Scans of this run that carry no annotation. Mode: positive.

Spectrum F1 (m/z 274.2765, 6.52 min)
274.2750 / 999
206.8276 / 219
85.0655 / 196
257.1358 / 191
143.0759 / 187
106.0866 / 177
148.9776 / 163
255.0852 / 159
193.9064 / 135
240.0149 / 135
213.0994 / 131
200.9322 / 117
192.8626 / 107
254.2462 / 107
237.0318 / 89

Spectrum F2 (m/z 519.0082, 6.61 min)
507.4977 / 999
498.4899 / 761
451.4933 / 349
150.9724 / 218
516.4664 / 214
419.0045 / 194
186.0090 / 190
314.9125 / 190
498.5693 / 170
85.0646 / 166
306.8595 / 166
499.4978 / 159
393.0277 / 151
210.8224 / 147
440.9561 / 147
507.7235 / 147
500.4868 / 143
399.9879 / 139
283.8426 / 135
353.8586 / 135
511.9815 / 135
434.9736 / 131
488.9580 / 131
81.0689 / 127
337.1738 / 127
350.9464 / 127
360.1803 / 127
413.2574 / 127
417.7758 / 127
495.0881 / 127
303.9196 / 123
230.0484 / 119
452.9716 / 119
460.9987 / 119
498.9751 / 119
160.9874 / 115

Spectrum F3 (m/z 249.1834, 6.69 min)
249.1829 / 999
169.9998 / 264
224.9741 / 185
117.0880 / 164
213.9244 / 164
220.8520 / 153
220.9606 / 136
155.0372 / 128
82.9470 / 118
134.9678 / 118
208.1287 / 107
141.9606 / 103
155.1022 / 103
162.9946 / 100
206.9011 / 100
214.1251 / 93
132.9633 / 86
207.0261 / 86
128.9871 / 82
132.8876 / 82
214.1611 / 61
230.0761 / 39

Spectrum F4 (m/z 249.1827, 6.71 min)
249.1861 / 999
165.0108 / 101
178.0477 / 98
163.9162 / 94
98.0983 / 89
180.9852 / 82
128.9846 / 75
179.0035 / 66
149.9375 / 63
220.0186 / 63
131.0706 / 61
212.1304 / 52
131.0057 / 47
164.0038 / 38
178.9035 / 30

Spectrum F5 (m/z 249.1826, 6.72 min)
249.1840 / 999
124.0880 / 107
228.0858 / 107
247.0914 / 103
184.9529 / 101
227.0810 / 97
233.9706 / 89
185.0683 / 84
224.9495 / 80
233.1849 / 80
212.9323 / 78
240.9350 / 78
97.0257 / 74
193.0863 / 74
81.0338 / 72
177.0832 / 72
224.8968 / 70
204.1534 / 67
247.2488 / 67
166.1030 / 63
166.8689 / 53
173.0980 / 53
195.0119 / 53
229.7889 / 53
173.1357 / 46
220.0232 / 40
214.9046 / 38

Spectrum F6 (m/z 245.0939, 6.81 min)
135.0824 / 999
236.0914 / 932
169.0486 / 614
178.0578 / 430
136.0865 / 399
181.0717 / 363
158.9951 / 322
128.9850 / 318
107.0885 / 287
110.9744 / 282
209.0532 / 282
245.0962 / 278
179.0233 / 237
98.9745 / 184
173.0084 / 179
169.0138 / 175
226.9192 / 175
119.0791 / 166
214.0816 / 166
151.1465 / 161
177.9908 / 161
144.9884 / 157
84.9598 / 148
135.0421 / 143
136.9916 / 134
217.0509 / 130
114.0364 / 125
162.9596 / 125
223.0550 / 125
229.0506 / 125
162.8559 / 116
163.2083 / 116
174.9788 / 116
118.9988 / 112
193.8932 / 112
154.9972 / 94

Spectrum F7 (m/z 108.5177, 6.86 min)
96.0107 / 999
77.9965 / 615
99.0130 / 512
87.0039 / 487
90.9068 / 384

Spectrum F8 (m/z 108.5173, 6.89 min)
87.0041 / 999
96.0086 / 753
95.0118 / 262
77.9992 / 145
90.9057 / 126
98.0145 / 113
96.9990 / 49

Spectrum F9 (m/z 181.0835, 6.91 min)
181.0820 / 999
141.9533 / 307
123.0784 / 240
157.9730 / 144
123.0406 / 126
159.9773 / 122
141.0262 / 96
138.9340 / 92
139.1018 / 92
126.9829 / 81
163.0096 / 81
165.9873 / 81
159.9514 / 78
153.9623 / 59
138.0722 / 52

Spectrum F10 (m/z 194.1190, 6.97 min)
194.1175 / 999
135.0443 / 258
136.0483 / 94
138.0208 / 77
119.0096 / 72
154.9297 / 70
151.9683 / 68
134.8891 / 65
98.9902 / 55
124.0716 / 55
167.0582 / 51
101.1409 / 34

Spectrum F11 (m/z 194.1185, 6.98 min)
194.1190 / 999
135.0438 / 207
171.0097 / 148
169.0783 / 142
160.9909 / 127
175.1110 / 127
90.9946 / 121
138.0628 / 118
178.9865 / 111
170.9617 / 108
189.0591 / 102
98.9906 / 93
122.0977 / 93
172.9736 / 90
150.0660 / 68

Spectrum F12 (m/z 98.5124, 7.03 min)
87.0042 / 999
96.0098 / 830
97.0109 / 273
88.0055 / 179
79.0185 / 121
85.0230 / 117
77.9984 / 77

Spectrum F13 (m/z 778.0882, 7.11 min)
184.0744 / 999
693.9854 / 236
422.7481 / 219
553.8177 / 219
383.0522 / 201
705.7033 / 189
721.0927 / 184
272.8903 / 176
708.8684 / 176
235.0975 / 171
130.0670 / 167
333.1633 / 167
548.3134 / 163
136.0745 / 159
283.1326 / 159
287.0274 / 159
337.1907 / 159
442.2883 / 154
734.0546 / 150
356.2673 / 146
728.4876 / 146
209.0611 / 141
244.7782 / 141
449.9471 / 141
493.0054 / 141
614.5455 / 141
645.2863 / 141
774.6901 / 141
133.0091 / 137
539.3356 / 137
573.7121 / 137
658.8899 / 137
693.9369 / 137
211.1084 / 133
158.0350 / 129
436.8965 / 129

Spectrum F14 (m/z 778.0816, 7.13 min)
184.0733 / 999
693.9953 / 237
694.9914 / 166
84.0442 / 155
102.0533 / 155
317.9244 / 155
379.8607 / 152
417.7680 / 152
165.1131 / 148
472.2445 / 144
646.9884 / 133
295.1389 / 126
698.6052 / 126
236.0419 / 122
320.9078 / 122
602.7562 / 122
84.0819 / 118
221.1072 / 118
355.1451 / 118
419.1588 / 118
527.1386 / 118
740.9265 / 118
413.1220 / 115
741.0723 / 115
341.0407 / 111
697.3745 / 111
450.9447 / 107
672.8249 / 107
718.8896 / 107
227.0301 / 104
603.0054 / 104
611.3815 / 104
200.9596 / 100
223.1514 / 100
392.1196 / 100
697.0256 / 100

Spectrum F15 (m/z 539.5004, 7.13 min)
507.4994 / 999
498.4861 / 437
508.0001 / 287
342.9167 / 239
436.6729 / 182
454.9327 / 147
229.9221 / 141
271.0817 / 141
284.9892 / 138
488.1027 / 129
258.8965 / 120
280.8972 / 117
322.8683 / 117
451.7524 / 117
221.0686 / 114
337.1093 / 114
215.0253 / 111
441.1180 / 111
328.9392 / 108
128.9856 / 105
209.9516 / 105
442.4852 / 105
499.9124 / 105
507.4239 / 105
537.1754 / 105
268.9282 / 102
355.0851 / 102
418.7752 / 102
382.9435 / 99
451.9995 / 99
499.4968 / 99
509.4603 / 99
509.9984 / 99
262.9347 / 96
528.0094 / 96
508.4879 / 93

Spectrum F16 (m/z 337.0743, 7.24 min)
277.1787 / 999
162.1420 / 951
295.1475 / 773
186.9391 / 677
109.0999 / 660
194.8672 / 660
334.9084 / 580
137.0618 / 548
224.8314 / 548
268.0570 / 548
333.2254 / 548
335.3152 / 548
323.1539 / 515
273.0987 / 483
83.0229 / 467
132.9302 / 467
221.1557 / 451
144.9818 / 435
303.1210 / 403
235.1354 / 387
239.1228 / 387
262.9712 / 338
243.1276 / 290
244.8756 / 290
266.8669 / 274
326.1274 / 209
141.0318 / 177

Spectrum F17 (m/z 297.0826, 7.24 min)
281.0534 / 999
283.0356 / 741
181.1575 / 386
195.0013 / 371
203.1833 / 325
249.0346 / 310
297.0850 / 310
206.9769 / 303
248.9865 / 303
280.2420 / 295
195.9117 / 265
166.9667 / 250
211.0196 / 250
157.8976 / 242
123.1141 / 235
266.9989 / 235
215.0571 / 220
284.0436 / 212
247.8110 / 204
158.9912 / 189
191.0011 / 189
284.2012 / 174
223.0225 / 144
232.9527 / 129
282.0384 / 129
225.0279 / 121
255.1563 / 106

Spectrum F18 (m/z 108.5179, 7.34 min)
87.0051 / 999
96.0085 / 597
85.0087 / 171
97.9476 / 145
88.0268 / 135
75.9996 / 132
100.0188 / 132
100.0354 / 122
77.9968 / 115
98.0132 / 112
105.0103 / 36

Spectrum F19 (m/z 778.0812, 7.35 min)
693.9878 / 999
184.0745 / 703
621.9081 / 234
736.0402 / 217
736.8890 / 195
714.9880 / 181
395.9269 / 177
129.1034 / 172
659.6002 / 172
174.8708 / 164
195.0449 / 164
396.9016 / 164
480.1849 / 164
416.7590 / 159
676.7878 / 159
215.0071 / 155
602.7706 / 155
736.1011 / 155
158.0593 / 150
450.8637 / 150
588.6320 / 150
740.4548 / 150
169.0629 / 146
258.1493 / 146
345.1898 / 146
508.2379 / 146
656.0640 / 146
171.1074 / 141
502.7231 / 141
547.8362 / 141
759.0377 / 141
159.0720 / 137
415.0848 / 133
670.0477 / 133
245.9365 / 128
424.7918 / 128

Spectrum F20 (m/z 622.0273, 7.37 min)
622.0309 / 999
540.0079 / 118
228.9064 / 95
247.9300 / 77
212.9197 / 74
477.9965 / 72
227.9276 / 67
329.9589 / 62
187.9418 / 56
267.9464 / 55
248.9169 / 49
455.9968 / 44
290.9271 / 42
252.9353 / 39
373.9572 / 38
475.9975 / 37
201.8418 / 36
309.9518 / 36
395.9649 / 36
229.9210 / 34
393.9609 / 33
168.0029 / 32
366.3655 / 31
270.9366 / 29
245.9399 / 29
326.0554 / 29
269.9366 / 28
474.5747 / 27
450.9166 / 27
558.0140 / 27
229.9675 / 26
474.0036 / 26
207.9213 / 25
498.9717 / 25
324.9388 / 24
263.9435 / 23

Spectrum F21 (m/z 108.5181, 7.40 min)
87.0031 / 999
105.0367 / 159
87.0269 / 112

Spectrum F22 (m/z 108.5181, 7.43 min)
87.0039 / 999
77.9973 / 209
97.1312 / 209
106.0076 / 171
96.0101 / 138
98.0134 / 130
99.0113 / 123
97.0275 / 60

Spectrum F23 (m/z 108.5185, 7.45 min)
87.0029 / 999
96.0111 / 984
86.0057 / 521
105.0147 / 319
105.9617 / 319
88.0034 / 290
86.9785 / 246

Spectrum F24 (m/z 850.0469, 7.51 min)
808.0013 / 999
809.0100 / 208
319.9328 / 117
850.0487 / 111
256.9657 / 81
299.9270 / 79
248.9135 / 72
675.9699 / 65
359.9447 / 60
149.9474 / 53
245.0778 / 46
242.9443 / 44
563.9755 / 41
807.9149 / 41
583.9577 / 40
836.9696 / 40
98.9837 / 39
195.1005 / 39
653.6995 / 39
339.9408 / 38
366.9892 / 38
246.9211 / 37
369.1697 / 36
173.0116 / 34
247.0069 / 34
431.9432 / 34
501.9961 / 33
119.0850 / 32
247.9317 / 32
300.9010 / 32
280.8833 / 32
341.8758 / 32
357.7662 / 32
381.9480 / 32
386.8279 / 32
655.9363 / 32

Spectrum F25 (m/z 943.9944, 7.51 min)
943.9897 / 999
83.0226 / 230
759.7469 / 220
218.0237 / 198
115.0747 / 189
197.0685 / 185
360.9242 / 175
613.3690 / 175
226.1176 / 171
171.0656 / 166
368.9018 / 166
654.7049 / 166
448.8266 / 162
209.1180 / 158
740.0974 / 158
169.0084 / 153
559.6173 / 153
566.6469 / 153
580.7950 / 153
632.6901 / 153
138.0676 / 149
788.8603 / 149
844.7868 / 149
404.8507 / 144
512.7540 / 144
570.7148 / 144
162.9454 / 140
871.3649 / 140
556.3427 / 135
798.3705 / 135
867.9791 / 135
580.5953 / 130
143.0519 / 126
177.0635 / 126
412.7056 / 126
148.0579 / 122

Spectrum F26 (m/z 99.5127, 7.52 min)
97.0112 / 999
77.9998 / 375
88.0036 / 348
84.9465 / 321
97.9976 / 244
89.0013 / 181
83.9965 / 176
90.9504 / 149
96.0102 / 145
78.9975 / 54

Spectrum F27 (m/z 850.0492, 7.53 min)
807.9975 / 999
850.0450 / 218
809.0072 / 164
675.9855 / 109
807.9124 / 84
227.9309 / 81
841.9014 / 54
299.9260 / 53
297.9298 / 49
317.9347 / 49
638.6333 / 46
201.1255 / 45
319.9302 / 45
543.9579 / 44
810.0201 / 43
812.0870 / 43
291.1975 / 42
359.8583 / 42
845.9568 / 41
535.9645 / 40
575.0015 / 40
318.8653 / 39
381.9036 / 39
585.8215 / 39
727.9134 / 39
370.9183 / 37
762.8920 / 37
319.0168 / 36
320.8951 / 36
528.7883 / 36
534.2715 / 36
756.3040 / 36
793.3616 / 36
387.1810 / 35
820.9980 / 35
169.1321 / 34

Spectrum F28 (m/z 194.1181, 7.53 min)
194.1192 / 999
136.0465 / 204
137.0979 / 151
135.0470 / 129
135.0300 / 125
164.1608 / 121
132.9717 / 95
152.1383 / 95
152.9789 / 64

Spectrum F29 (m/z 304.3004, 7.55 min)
304.3042 / 999
91.0567 / 388
212.2379 / 195
239.0795 / 114
261.2273 / 104
302.3123 / 96
190.8435 / 88
134.9649 / 86
224.9420 / 83
274.9051 / 83
279.8418 / 78
213.2392 / 75
300.8436 / 68
164.8462 / 60
84.9591 / 49
220.8110 / 47

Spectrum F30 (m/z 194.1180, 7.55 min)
194.1196 / 999
98.9861 / 140
164.0791 / 140
191.0429 / 122
138.0657 / 105
177.0247 / 105
125.9622 / 86
96.0773 / 81

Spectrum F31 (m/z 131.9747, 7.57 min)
86.0982 / 999
108.0422 / 424
97.0084 / 411
104.9520 / 320
105.0710 / 320
88.0026 / 268
96.9641 / 261
90.8979 / 235
116.9749 / 235
108.0127 / 229
109.9761 / 222
97.0285 / 209
122.0190 / 189
82.9816 / 176
131.9785 / 176
117.9591 / 163
115.9665 / 157
92.9036 / 118

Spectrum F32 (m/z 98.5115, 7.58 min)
87.0043 / 999
96.0126 / 524
97.0096 / 323
88.0046 / 213
75.9431 / 86

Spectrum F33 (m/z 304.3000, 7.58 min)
304.3036 / 999
212.2407 / 334
91.0542 / 253
113.0580 / 172
248.2444 / 137
138.0439 / 118
243.0600 / 108
80.9468 / 105
202.9074 / 100
250.8069 / 97
216.9564 / 94
243.1297 / 92
116.9939 / 89
130.8891 / 89
212.9263 / 89
198.8646 / 78
239.9427 / 78
161.9688 / 75
159.1116 / 73
174.9124 / 73
213.2425 / 65
234.9851 / 65
135.0031 / 54
193.1644 / 43

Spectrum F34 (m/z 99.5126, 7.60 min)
87.0043 / 999
97.0087 / 760
88.0053 / 571
96.0086 / 282
88.0299 / 189
98.0063 / 186
97.0282 / 173
77.9998 / 120

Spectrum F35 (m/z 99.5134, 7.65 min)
87.0040 / 999
97.0095 / 561
77.9991 / 432
98.0092 / 408
88.0227 / 388
88.0043 / 368
96.0107 / 298
89.0019 / 234
96.9929 / 214
93.0015 / 189
78.9953 / 80

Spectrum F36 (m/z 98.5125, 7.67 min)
96.0091 / 999
87.0053 / 726
88.0035 / 352
85.0227 / 185
97.0038 / 153
79.0013 / 128
86.0104 / 128
77.9925 / 108
94.9998 / 102
85.0860 / 34

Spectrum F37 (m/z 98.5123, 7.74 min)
87.0029 / 999
96.0094 / 842
97.0110 / 672
88.0050 / 548
76.0176 / 442
78.0015 / 304
82.9992 / 239
88.0231 / 212
79.0192 / 203
87.0196 / 203
89.0027 / 189
83.9991 / 170

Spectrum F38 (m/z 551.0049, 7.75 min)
536.9964 / 999
526.9865 / 610
115.9588 / 298
528.9879 / 238
529.0824 / 234
119.9574 / 225
412.7924 / 203
320.0074 / 199
537.9949 / 199
411.7477 / 195
527.9780 / 195
92.9453 / 190
519.5016 / 190
233.1625 / 186
89.9978 / 182
358.9431 / 182
95.0498 / 177
528.0078 / 177
528.4866 / 177
500.4810 / 173
490.9323 / 160
513.7645 / 160
80.9494 / 156
309.1702 / 156
164.9563 / 151
278.8796 / 147
508.1445 / 147
549.2072 / 143
284.8459 / 138
397.9205 / 138
521.0305 / 138
155.9820 / 134
387.7821 / 134
269.1024 / 130
537.4953 / 130
515.4769 / 125

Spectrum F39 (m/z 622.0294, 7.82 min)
622.0286 / 999
540.0078 / 104
245.9392 / 44
254.9276 / 38
289.9399 / 34
228.9090 / 31
455.9844 / 30
349.9643 / 24
393.9596 / 24
415.9766 / 22
331.9544 / 22
476.0001 / 21
558.0165 / 19
268.9228 / 19
244.9252 / 18
213.0528 / 17
435.9771 / 17
190.9200 / 16
413.9902 / 16
495.9864 / 16
248.9833 / 16
99.9941 / 15
180.9724 / 15
309.9583 / 15
527.4731 / 15
287.9499 / 14
476.9879 / 14
477.9919 / 14
137.0615 / 14
479.0018 / 14
456.9973 / 14
500.7454 / 14
269.9542 / 13
429.0908 / 13
206.9641 / 13
239.9459 / 13

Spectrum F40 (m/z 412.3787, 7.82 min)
412.3836 / 999
312.2911 / 316
255.2347 / 303
337.2023 / 187
393.2801 / 106
256.9102 / 101
303.8665 / 101
380.2578 / 101
144.8120 / 96
235.0315 / 96
307.8969 / 96
404.9536 / 94
249.0451 / 91
314.9772 / 89
173.0102 / 86
214.9154 / 86
245.1517 / 86
312.3260 / 84
338.2053 / 84
152.8910 / 81
163.0224 / 81
371.1695 / 79
256.2363 / 76
181.0861 / 74
357.2388 / 74
133.0005 / 72
228.9283 / 72
241.1147 / 72
371.2699 / 72
374.8024 / 72
119.0838 / 69
184.0742 / 64
338.2981 / 64
341.1742 / 64
353.1328 / 64
80.9478 / 62

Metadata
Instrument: maXis 4G
Run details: run type: blank
Project: Nobel twin study blood plasma
Accession: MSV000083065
